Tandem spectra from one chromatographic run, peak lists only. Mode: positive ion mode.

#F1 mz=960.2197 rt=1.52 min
158.9437:3 339.1837:48 340.1892:13 341.1999:19 342.2018:6 343.2110:7 357.1922:8 622.0314:5 644.0106:100 645.0158:13

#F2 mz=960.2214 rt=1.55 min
158.9424:5 339.1835:65 340.1867:16 341.1964:27 342.2028:7 343.2271:4 357.1950:16 622.0336:6 644.0110:100 645.0117:16

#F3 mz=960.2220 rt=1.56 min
158.9393:5 339.1862:71 340.1866:12 341.1969:31 342.2084:6 357.1935:15 622.0263:6 644.0120:100 645.0137:16 686.7568:5

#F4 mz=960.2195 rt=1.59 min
337.1623:7 339.1830:77 340.1854:11 341.1969:27 357.1974:23 358.1940:5 569.4053:4 622.0269:4 644.0156:100 645.0129:27

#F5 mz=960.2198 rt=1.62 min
80.9177:4 339.1853:54 340.1885:10 341.1979:41 342.1997:9 357.1931:17 358.1993:6 505.8499:4 644.0096:100 645.0126:18

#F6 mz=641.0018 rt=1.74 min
337.9928:16 339.1730:21 602.0184:100 622.0250:42 623.0128:19

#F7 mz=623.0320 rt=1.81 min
393.9633:18 413.9713:12 415.9640:10 455.9825:15 475.9901:17 477.9843:31 540.0042:88 541.0076:10 558.0146:28 623.0320:100

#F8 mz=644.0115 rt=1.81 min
480.8192:5 540.0132:6 602.0200:27 603.0267:7 622.0256:5 639.9636:5 644.0121:100

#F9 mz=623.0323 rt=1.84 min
393.9637:15 413.9702:9 415.9654:11 455.9829:15 475.9900:18 477.9852:32 540.0034:82 541.0057:8 558.0149:24 623.0314:100

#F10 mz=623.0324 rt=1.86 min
331.9434:8 393.9636:15 413.9698:11 455.9838:14 475.9893:15 477.9853:27 540.0037:79 541.0052:8 558.0150:24 623.0314:100

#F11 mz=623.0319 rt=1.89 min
393.9631:15 413.9710:10 415.9665:9 455.9823:13 475.9897:15 477.9851:30 540.0036:80 541.0058:9 558.0149:23 623.0318:100

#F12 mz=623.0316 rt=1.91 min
331.9430:12 393.9639:19 413.9690:12 415.9661:12 455.9831:16 475.9885:18 477.9850:36 540.0038:88 558.0156:31 623.0316:100

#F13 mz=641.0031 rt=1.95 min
242.9380:20 325.2027:30 341.1949:18 414.3388:19 462.8394:19 602.0192:100 603.0234:23 622.0289:48

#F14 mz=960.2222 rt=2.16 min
158.9425:8 339.1835:77 340.1873:18 341.1982:16 342.2010:6 357.1950:9 358.1996:4 622.0093:4 644.0127:100 645.0205:15

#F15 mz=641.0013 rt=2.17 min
325.2065:20 539.9991:21 602.0219:100 622.0294:26 637.9469:22

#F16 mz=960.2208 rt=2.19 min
339.1838:70 340.1867:11 341.1970:27 342.2023:4 343.1779:5 343.2076:5 357.1947:12 644.0116:100 645.0097:10 646.0200:5

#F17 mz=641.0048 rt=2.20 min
325.2087:30 327.2162:19 341.1979:19 479.8951:18 602.0220:100

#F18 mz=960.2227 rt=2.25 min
90.9470:6 339.1836:70 340.1890:16 341.1966:25 342.1967:6 357.1982:8 622.0197:6 644.0096:100 645.0120:21 646.0198:5

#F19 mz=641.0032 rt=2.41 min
325.2062:21 339.1868:19 540.0002:21 602.0221:100 603.0242:23 622.0419:52

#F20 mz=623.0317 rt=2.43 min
393.9640:16 413.9697:12 415.9650:9 455.9825:13 475.9894:15 477.9844:32 540.0035:82 541.0079:9 558.0153:26 623.0312:100

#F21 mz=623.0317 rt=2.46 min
393.9637:21 413.9697:14 415.9666:11 455.9826:18 475.9882:17 477.9855:30 540.0039:90 541.0077:11 558.0151:28 623.0314:100

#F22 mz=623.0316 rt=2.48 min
331.9442:11 393.9641:22 413.9706:11 455.9836:19 475.9890:20 477.9858:35 540.0048:88 541.0067:11 558.0151:29 623.0322:100

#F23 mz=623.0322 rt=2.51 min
393.9640:18 413.9695:12 415.9660:12 455.9833:16 475.9893:18 477.9859:27 540.0038:80 541.0088:10 558.0156:27 623.0320:100

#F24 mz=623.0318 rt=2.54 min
351.9510:10 393.9639:19 413.9703:14 415.9660:13 455.9819:19 475.9900:19 477.9849:31 540.0036:84 558.0149:28 623.0316:100

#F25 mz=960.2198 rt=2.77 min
339.1836:45 339.2787:4 340.1859:14 341.2001:25 342.2013:9 343.2075:3 357.1907:11 644.0100:100 645.0085:9

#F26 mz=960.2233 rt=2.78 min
339.1850:54 340.1846:13 341.1954:13 342.1991:5 343.2119:8 345.2315:3 357.1964:9 622.0327:6 644.0125:100 645.0106:8

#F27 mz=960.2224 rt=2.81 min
339.1831:41 340.1906:4 341.1986:23 342.2010:9 357.2013:5 622.0316:5 644.0124:100 645.0119:14 694.8210:4

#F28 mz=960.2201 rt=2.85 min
339.1819:62 340.1903:21 341.1625:6 341.1941:21 342.2066:6 344.1217:5 357.1968:7 358.1979:5 644.0078:100 645.0151:11

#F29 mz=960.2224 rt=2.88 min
158.9418:5 339.1829:67 340.1858:11 341.1980:27 343.1810:9 357.1906:7 622.0356:5 644.0111:100 645.0128:22 646.0110:5

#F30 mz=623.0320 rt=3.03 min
331.9446:12 393.9635:19 413.9712:13 415.9665:14 455.9828:16 475.9893:19 477.9849:31 540.0041:82 558.0148:28 623.0314:100

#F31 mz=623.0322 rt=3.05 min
393.9637:18 413.9688:13 415.9666:12 455.9827:17 475.9894:22 477.9851:35 540.0034:89 541.0082:12 558.0143:28 623.0317:100

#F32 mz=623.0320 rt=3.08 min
331.9440:11 393.9635:22 413.9709:12 415.9663:11 455.9830:16 475.9893:18 477.9846:35 540.0043:83 558.0143:27 623.0319:100

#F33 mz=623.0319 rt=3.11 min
331.9442:9 393.9627:18 413.9710:11 455.9822:14 475.9890:18 477.9852:32 540.0042:82 541.0079:10 558.0157:26 623.0318:100

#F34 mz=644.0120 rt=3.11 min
236.9089:7 470.8154:5 602.0316:11 622.0352:7 644.0110:100

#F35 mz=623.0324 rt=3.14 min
393.9638:16 413.9707:11 415.9668:9 455.9834:16 475.9893:16 477.9859:31 540.0041:72 541.0073:9 558.0146:26 623.0313:100

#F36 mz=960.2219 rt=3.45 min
226.9360:11 339.1839:42 340.1838:13 341.1954:28 342.2001:6 343.2143:4 357.1924:10 644.0151:100 645.0216:8

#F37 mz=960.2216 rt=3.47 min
132.9637:6 226.9376:7 339.1827:31 340.1827:10 341.1994:27 343.2176:5 357.1946:19 622.0352:7 644.0114:100 644.9927:9

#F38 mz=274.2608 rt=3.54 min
84.9301:6 88.0470:7 102.0639:6 106.0592:6 158.9059:5 192.8956:3 192.9227:3 256.2504:21 257.2597:4 274.2610:100

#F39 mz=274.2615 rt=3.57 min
70.0335:5 84.9294:6 88.0452:11 102.0646:3 106.0584:12 206.9587:4 230.2292:4 256.2508:22 257.2534:3 274.2609:100

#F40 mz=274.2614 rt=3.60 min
84.9299:5 88.0468:6 106.0596:11 148.9899:4 158.9053:5 230.2338:4 231.2342:4 256.2488:19 257.2531:4 274.2610:100

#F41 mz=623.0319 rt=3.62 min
393.9635:18 413.9710:10 415.9658:10 455.9820:15 475.9909:17 477.9853:33 540.0040:80 541.0060:9 558.0147:26 623.0317:100

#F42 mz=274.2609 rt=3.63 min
84.9295:4 88.0474:8 99.9592:4 102.0644:5 106.0591:11 212.2235:4 230.2451:5 256.2491:25 257.2501:4 274.2614:100

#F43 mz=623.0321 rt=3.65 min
393.9638:18 413.9706:13 415.9662:12 455.9833:17 475.9892:19 477.9859:37 540.0046:94 541.0053:11 558.0144:27 623.0322:100

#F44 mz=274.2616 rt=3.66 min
84.9307:4 88.0457:10 102.0641:6 106.0607:6 140.8936:4 158.9083:3 174.8831:4 230.2310:5 256.2486:19 274.2610:100

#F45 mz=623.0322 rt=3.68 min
393.9632:15 413.9720:11 415.9663:11 455.9818:14 475.9893:16 477.9853:31 540.0038:84 541.0072:9 558.0161:26 623.0322:100

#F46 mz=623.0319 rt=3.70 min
331.9432:11 393.9627:17 413.9704:13 415.9657:11 455.9821:17 475.9886:18 477.9861:28 540.0033:85 558.0156:28 623.0314:100

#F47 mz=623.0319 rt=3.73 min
393.9636:21 413.9702:9 415.9652:9 455.9817:17 475.9896:22 477.9848:32 540.0043:83 541.0068:9 558.0153:26 623.0322:100

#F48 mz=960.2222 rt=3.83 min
339.1858:57 340.1780:8 341.1996:21 357.1994:7 358.1990:6 644.0099:100 645.0317:12 646.0416:8 730.7397:6 758.9114:5

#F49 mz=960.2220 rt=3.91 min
337.1597:5 339.1821:45 340.1857:9 341.1979:9 342.1936:5 357.2008:10 358.1996:8 644.0096:100 645.0123:13 646.0206:8

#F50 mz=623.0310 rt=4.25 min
331.9449:12 393.9630:20 413.9704:15 415.9658:13 455.9825:19 475.9902:19 477.9855:38 540.0035:88 558.0144:31 623.0315:100

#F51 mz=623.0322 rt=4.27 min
393.9639:20 413.9707:14 415.9657:12 455.9835:19 475.9891:18 477.9850:35 540.0040:92 541.0076:11 558.0158:33 623.0318:100

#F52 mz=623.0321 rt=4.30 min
393.9630:17 413.9721:12 415.9661:13 455.9819:15 475.9886:19 477.9849:31 540.0038:86 541.0063:10 558.0160:26 623.0322:100

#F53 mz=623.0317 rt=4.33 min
393.9628:19 413.9706:12 415.9660:10 455.9827:16 475.9892:17 477.9851:32 540.0046:84 541.0073:11 558.0162:29 623.0323:100

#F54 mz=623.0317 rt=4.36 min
393.9637:19 413.9703:11 415.9669:11 455.9814:18 475.9892:18 477.9847:33 540.0043:88 541.0062:10 558.0153:27 623.0327:100

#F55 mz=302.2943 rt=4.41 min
84.9292:2 88.0466:6 102.0640:5 106.0571:3 130.9817:3 161.0759:2 258.2635:3 284.2819:13 285.2848:5 302.2936:100

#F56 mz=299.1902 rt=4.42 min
106.0572:62 133.0794:40 149.0719:40 157.0795:54 158.9055:54 176.9177:71 183.0965:50 185.1092:40 188.9004:46 284.2825:100

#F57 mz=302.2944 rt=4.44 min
70.0330:4 88.0451:12 106.0575:4 119.0598:4 148.9886:4 162.8963:3 258.2661:4 280.9297:3 284.2827:19 302.2931:100

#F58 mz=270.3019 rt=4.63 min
102.1030:2 116.9688:1 132.9026:2 184.1850:2 185.1889:1 186.2016:31 187.2052:3 228.9117:1 242.8915:1 270.3024:100

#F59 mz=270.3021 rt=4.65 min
84.9300:1 102.1004:3 130.9764:1 184.1863:3 186.2027:31 187.2045:4 226.2374:1 270.3022:100

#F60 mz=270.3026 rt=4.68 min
102.0994:3 113.9384:1 148.9883:1 184.1858:3 185.1915:1 186.2029:30 187.2084:2 224.9213:1 226.2407:1 270.3028:100

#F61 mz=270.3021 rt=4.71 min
85.0712:2 98.9594:2 100.0848:2 102.1004:3 132.9064:2 140.8940:2 186.2025:33 187.2095:3 188.8992:2 270.3023:100

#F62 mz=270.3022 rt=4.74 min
84.9286:4 130.9769:4 132.9041:3 158.1706:4 158.9060:3 160.9050:3 184.1865:3 186.2031:30 188.8965:3 270.3022:100

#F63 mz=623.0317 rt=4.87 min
331.9432:9 393.9636:17 413.9706:10 415.9656:9 455.9829:16 475.9898:18 477.9852:33 540.0034:80 558.0152:24 623.0319:100

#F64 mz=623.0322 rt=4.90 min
331.9429:11 393.9628:19 413.9718:14 415.9663:11 455.9819:17 475.9897:20 477.9855:34 540.0036:94 558.0150:33 623.0314:100

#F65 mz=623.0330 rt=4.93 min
331.9446:11 393.9642:18 413.9699:11 415.9660:12 455.9827:17 475.9889:20 477.9850:34 540.0038:87 558.0156:29 623.0317:100

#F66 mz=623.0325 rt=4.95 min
393.9636:20 413.9707:11 415.9669:11 455.9822:16 475.9891:19 477.9847:32 540.0039:82 541.0065:10 558.0154:29 623.0319:100

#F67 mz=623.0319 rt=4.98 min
331.9434:11 393.9650:16 413.9706:13 415.9666:12 455.9819:18 475.9902:20 477.9854:37 540.0036:84 558.0169:27 623.0324:100

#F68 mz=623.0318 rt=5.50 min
331.9437:9 393.9633:15 413.9704:10 415.9657:10 455.9821:15 475.9890:17 477.9851:32 540.0035:75 558.0146:27 623.0316:100

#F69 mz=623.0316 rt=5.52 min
393.9639:17 413.9709:11 415.9661:10 455.9833:16 475.9893:22 477.9859:31 540.0046:85 541.0099:9 558.0149:28 623.0311:100

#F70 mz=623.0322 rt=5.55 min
331.9450:10 393.9635:20 413.9703:13 415.9659:11 455.9816:17 475.9911:17 477.9854:34 540.0037:84 558.0145:27 623.0317:100

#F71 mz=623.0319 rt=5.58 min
331.9432:11 393.9631:21 413.9698:13 415.9665:12 455.9825:17 475.9900:21 477.9852:37 540.0038:85 558.0149:28 623.0316:100

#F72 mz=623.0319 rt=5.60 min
393.9633:21 413.9697:14 415.9649:12 455.9811:18 475.9884:24 477.9850:37 540.0046:92 541.0047:11 558.0150:28 623.0317:100

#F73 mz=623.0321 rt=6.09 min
331.9433:12 393.9637:18 413.9728:11 415.9650:13 455.9815:17 475.9901:17 477.9856:32 540.0037:79 558.0135:27 623.0316:100

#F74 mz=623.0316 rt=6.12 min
331.9443:10 393.9628:18 413.9691:11 415.9652:12 455.9814:19 475.9892:19 477.9856:37 540.0038:82 558.0148:31 623.0319:100

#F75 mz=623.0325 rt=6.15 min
331.9434:9 393.9629:18 413.9718:15 415.9672:12 455.9839:15 475.9897:20 477.9854:31 540.0043:78 558.0145:27 623.0316:100

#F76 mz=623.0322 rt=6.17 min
393.9654:19 413.9701:12 415.9659:10 455.9836:16 475.9893:17 477.9857:30 540.0037:79 541.0076:9 558.0148:26 623.0310:100

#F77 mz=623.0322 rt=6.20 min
331.9440:10 393.9632:20 413.9697:12 415.9658:11 455.9803:17 475.9885:23 477.9860:35 540.0037:91 558.0152:30 623.0322:100

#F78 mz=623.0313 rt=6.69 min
393.9634:22 413.9695:12 415.9663:10 455.9837:15 475.9904:18 477.9857:35 540.0039:82 541.0069:9 558.0161:28 623.0319:100

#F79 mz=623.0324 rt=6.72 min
393.9635:17 413.9702:13 415.9650:12 455.9832:15 475.9891:18 477.9857:33 540.0039:88 541.0093:10 558.0156:27 623.0321:100

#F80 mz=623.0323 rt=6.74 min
331.9455:12 393.9648:21 413.9693:13 415.9665:11 455.9838:17 475.9903:20 477.9852:34 540.0034:86 558.0156:27 623.0319:100

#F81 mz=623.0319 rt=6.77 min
331.9432:10 393.9630:18 413.9713:11 455.9808:15 475.9885:18 477.9861:32 540.0042:87 541.0061:9 558.0142:25 623.0322:100

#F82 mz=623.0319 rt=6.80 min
393.9635:18 413.9701:13 415.9674:12 455.9836:17 475.9893:19 477.9840:33 540.0042:81 541.0076:10 558.0143:27 623.0325:100

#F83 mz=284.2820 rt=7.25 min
88.0465:12 99.0525:6 102.0627:12 111.0566:5 114.0628:6 130.0981:6 149.1084:6 228.8803:6 240.2548:7 284.2812:100

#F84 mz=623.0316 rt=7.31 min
393.9626:18 413.9710:13 415.9671:10 455.9831:13 475.9886:17 477.9861:32 540.0037:84 541.0048:8 558.0157:26 623.0312:100

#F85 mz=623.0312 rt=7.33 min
393.9631:18 413.9709:13 415.9660:12 455.9823:19 475.9900:17 477.9847:28 540.0035:84 541.0074:10 558.0138:26 623.0317:100

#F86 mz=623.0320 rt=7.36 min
331.9433:11 393.9632:18 413.9687:12 455.9821:17 475.9897:18 477.9852:33 540.0041:85 541.0065:11 558.0150:31 623.0320:100

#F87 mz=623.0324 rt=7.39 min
331.9440:9 393.9633:16 413.9704:11 415.9650:10 455.9822:14 475.9896:14 477.9857:29 540.0039:79 558.0141:25 623.0316:100

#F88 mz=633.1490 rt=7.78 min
158.9444:4 184.8689:6 226.8645:3 227.8635:2 282.8030:2 294.8518:3 299.0487:2 329.2361:3 346.7804:4 633.1485:100

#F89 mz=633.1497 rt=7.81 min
162.8889:1 184.8682:2 252.8574:1 284.8056:1 299.0451:1 301.0478:1 355.0597:1 357.0594:1 373.0962:1 633.1498:100

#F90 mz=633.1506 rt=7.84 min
158.9411:2 184.8696:6 294.8495:4 300.7958:2 346.7809:2 357.0552:2 358.0524:2 406.7305:2 437.1914:4 633.1510:100

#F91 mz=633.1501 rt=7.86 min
158.9434:4 184.8694:16 226.8603:8 226.9377:6 284.8023:4 294.8431:5 346.7814:8 633.1515:100

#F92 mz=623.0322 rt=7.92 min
331.9439:10 393.9629:17 413.9709:11 415.9659:11 455.9832:16 475.9892:18 477.9847:33 540.0045:84 558.0143:31 623.0318:100

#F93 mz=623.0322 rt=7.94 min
331.9432:8 393.9641:18 413.9696:12 415.9664:10 455.9825:16 475.9880:18 477.9856:31 540.0040:89 558.0150:25 623.0322:100

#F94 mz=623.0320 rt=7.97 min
331.9431:11 393.9649:17 415.9671:14 455.9829:15 475.9900:20 477.9850:33 540.0039:83 541.0034:12 558.0148:25 623.0323:100

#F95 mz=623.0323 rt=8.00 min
331.9436:10 393.9631:18 413.9698:11 415.9663:13 455.9831:19 475.9924:20 477.9855:35 540.0032:82 558.0147:30 623.0322:100

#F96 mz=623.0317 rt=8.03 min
393.9637:16 413.9718:8 415.9671:13 455.9828:13 475.9895:14 477.9849:32 540.0043:80 541.0073:10 558.0142:26 623.0317:100

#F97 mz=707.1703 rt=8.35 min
184.8689:4 225.0422:1 284.8012:4 300.0459:1 301.0537:1 356.0589:2 357.0545:2 359.0587:2 361.0157:2 707.1710:100

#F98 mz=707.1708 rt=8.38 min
184.8696:3 200.9353:2 223.0466:1 284.7990:2 299.0525:2 341.0005:1 355.0560:2 357.0534:2 431.0765:2 707.1691:100

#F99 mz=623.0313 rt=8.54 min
393.9644:19 413.9691:11 415.9672:12 455.9813:12 475.9884:16 477.9845:31 540.0032:84 541.0070:10 558.0154:25 623.0319:100

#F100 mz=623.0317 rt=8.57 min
393.9633:19 413.9688:13 415.9649:14 455.9814:20 475.9881:23 477.9840:36 540.0032:94 541.0079:9 558.0142:28 623.0321:100

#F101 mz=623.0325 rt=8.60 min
393.9644:21 413.9693:11 415.9675:14 455.9846:16 475.9893:20 477.9847:34 540.0045:80 541.0069:10 558.0159:27 623.0333:100

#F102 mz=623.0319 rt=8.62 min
393.9633:18 413.9714:9 415.9685:11 455.9832:12 475.9885:16 477.9840:32 540.0041:82 541.0048:10 558.0150:26 623.0316:100

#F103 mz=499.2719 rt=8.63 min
90.9475:3 158.9422:6 162.8855:6 184.8704:13 224.8668:2 252.8638:3 284.8026:6 346.7804:4 497.3874:2 499.2702:100

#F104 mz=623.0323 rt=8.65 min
393.9640:16 413.9711:9 415.9659:10 455.9838:13 475.9909:18 477.9847:30 540.0056:83 541.0055:9 558.0148:27 623.0320:100

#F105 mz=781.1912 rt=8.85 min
107.9402:2 299.0592:2 301.0490:2 342.7617:2 355.0620:3 356.0611:4 357.0581:3 360.0210:2 361.0160:2 781.1912:100

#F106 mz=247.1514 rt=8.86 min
118.9352:5 124.0621:100 135.9442:6 148.0654:35 165.0902:13

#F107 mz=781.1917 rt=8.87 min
200.9354:2 223.0485:2 284.7996:2 284.9991:2 299.0495:2 355.0625:3 356.0645:3 357.0614:2 361.0132:3 781.1911:100

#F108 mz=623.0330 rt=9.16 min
393.9655:17 413.9715:16 415.9670:11 455.9849:14 475.9901:15 477.9848:30 540.0042:84 541.0091:8 558.0165:22 623.0315:100

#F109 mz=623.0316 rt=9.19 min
331.9446:11 393.9643:19 413.9740:10 415.9659:11 455.9817:12 475.9897:19 477.9848:34 540.0037:92 558.0178:25 623.0320:100

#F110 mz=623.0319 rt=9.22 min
393.9631:20 413.9696:12 415.9655:10 455.9828:16 475.9891:24 477.9846:37 540.0040:90 541.0067:12 558.0142:33 623.0305:100

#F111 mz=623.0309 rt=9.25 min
331.9421:10 393.9628:18 413.9723:9 415.9664:10 455.9837:13 475.9911:21 477.9850:28 540.0034:81 558.0142:27 623.0320:100

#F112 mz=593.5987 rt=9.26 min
90.9481:5 190.8836:3 284.8027:5 309.3149:24 310.3004:100 311.3032:31 312.3051:3 327.3265:37 328.3299:7 593.5919:6

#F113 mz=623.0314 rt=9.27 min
393.9619:20 413.9715:14 415.9675:15 455.9852:19 475.9889:19 477.9839:39 540.0032:91 541.0064:15 558.0153:37 623.0317:100

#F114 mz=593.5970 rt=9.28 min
158.9389:3 184.8676:5 218.9002:4 252.8630:3 309.3145:19 310.2998:100 311.3038:21 327.3250:27 328.3292:7 593.5961:6

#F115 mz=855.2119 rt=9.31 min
299.0510:3 300.0568:3 355.0636:9 356.0588:5 357.0600:7 360.0202:3 371.0926:4 430.0860:3 431.0799:4 855.2110:100

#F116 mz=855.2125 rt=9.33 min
226.9330:7 284.7992:4 285.0005:4 299.0515:8 355.0621:11 356.0626:6 357.0565:17 371.0973:7 373.0914:5 855.2117:100

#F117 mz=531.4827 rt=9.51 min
90.9484:22 158.9419:32 160.9981:3 182.8741:3 184.8696:3 190.8810:2 200.9344:2 226.9347:17 529.3988:2 531.4843:100

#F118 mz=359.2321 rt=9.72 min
90.9473:17 120.9657:5 158.9409:9 184.8715:5 226.9401:5 359.2293:100

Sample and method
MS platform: maXis
Sample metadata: run type: blank; method: C18 reversed phase LC-MS/MS, maXis Q-TOF, ESI
Title: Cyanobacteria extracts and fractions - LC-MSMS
